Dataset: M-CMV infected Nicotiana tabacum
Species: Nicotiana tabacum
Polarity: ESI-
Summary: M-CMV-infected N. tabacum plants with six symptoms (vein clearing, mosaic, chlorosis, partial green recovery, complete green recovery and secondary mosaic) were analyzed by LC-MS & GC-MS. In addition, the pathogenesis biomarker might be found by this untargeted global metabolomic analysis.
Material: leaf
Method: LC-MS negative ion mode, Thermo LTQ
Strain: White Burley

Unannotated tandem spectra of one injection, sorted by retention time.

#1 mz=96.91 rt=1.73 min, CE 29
96.66 <1.00> 52.83 <0.02>

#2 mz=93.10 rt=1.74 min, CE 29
92.86 <1.00> 91.87 <0.14>

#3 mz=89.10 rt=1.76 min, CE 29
88.71 <1.00> 75.90 <0.01>

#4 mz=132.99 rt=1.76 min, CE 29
132.90 <1.00> 114.94 <0.03>

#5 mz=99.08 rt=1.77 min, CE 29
54.73 <1.00>

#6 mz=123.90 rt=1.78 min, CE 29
61.65 <1.00> 79.61 <0.71> 123.83 <0.15> 104.88 <0.06>

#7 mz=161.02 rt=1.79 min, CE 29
116.80 <1.00> 130.83 <0.27> 132.78 <0.18> 100.81 <0.15> 112.84 <0.12> 160.94 <0.12> 142.98 <0.09> 88.82 <0.08> 96.83 <0.08> 72.69 <0.08>

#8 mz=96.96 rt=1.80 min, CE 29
96.63 <1.00> 52.75 <0.02>

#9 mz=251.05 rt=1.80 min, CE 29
160.89 <1.00> 100.77 <0.10> 112.91 <0.06> 158.88 <0.04> 142.85 <0.04>

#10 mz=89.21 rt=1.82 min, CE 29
58.93 <1.00>

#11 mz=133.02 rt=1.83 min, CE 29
132.85 <1.00> 114.88 <0.02>

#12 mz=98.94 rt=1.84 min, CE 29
98.70 <1.00> 54.75 <0.04>

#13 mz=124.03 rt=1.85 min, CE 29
61.70 <1.00> 79.56 <0.78> 123.76 <0.19> 104.88 <0.09>

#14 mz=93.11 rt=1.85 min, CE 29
73.80 <1.00> 60.70 <0.98>

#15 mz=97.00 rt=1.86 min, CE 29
96.68 <1.00> 52.79 <0.02>

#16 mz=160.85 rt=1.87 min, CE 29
116.74 <1.00> 130.87 <0.20> 132.94 <0.15> 112.91 <0.13> 100.78 <0.13> 160.99 <0.10> 72.84 <0.09> 88.77 <0.07> 96.86 <0.06> 142.92 <0.06> 114.82 <0.04>

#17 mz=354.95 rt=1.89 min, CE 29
311.10 <1.00>

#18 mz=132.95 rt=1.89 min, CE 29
132.89 <1.00> 114.90 <0.02>

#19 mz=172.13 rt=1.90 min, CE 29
172.07 <1.00> 154.04 <0.74> 153.12 <0.37>

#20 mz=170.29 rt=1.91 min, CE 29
153.01 <1.00> 152.01 <0.40> 170.27 <0.32> 154.14 <0.04>

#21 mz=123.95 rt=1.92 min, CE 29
61.72 <1.00> 79.80 <0.71> 79.14 <0.23> 123.90 <0.20> 104.91 <0.10>

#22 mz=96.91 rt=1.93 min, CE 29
96.83 <1.00> 52.79 <0.02>

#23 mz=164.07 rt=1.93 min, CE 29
163.94 <1.00> 146.96 <0.81>

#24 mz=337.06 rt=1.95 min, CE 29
190.98 <1.00> 162.93 <0.06>

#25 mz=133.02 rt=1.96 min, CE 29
132.83 <1.00> 114.92 <0.03>

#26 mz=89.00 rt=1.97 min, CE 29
88.83 <1.00> 74.88 <0.01>

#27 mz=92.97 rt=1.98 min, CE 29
92.75 <1.00> 72.06 <0.01>

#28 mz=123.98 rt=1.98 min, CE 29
61.67 <1.00> 79.80 <0.68> 123.82 <0.26> 79.14 <0.14> 104.97 <0.09> 103.91 <0.05>

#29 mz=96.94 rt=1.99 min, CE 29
96.72 <1.00> 52.75 <0.03>

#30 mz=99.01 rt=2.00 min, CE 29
98.69 <1.00> 54.75 <0.04>
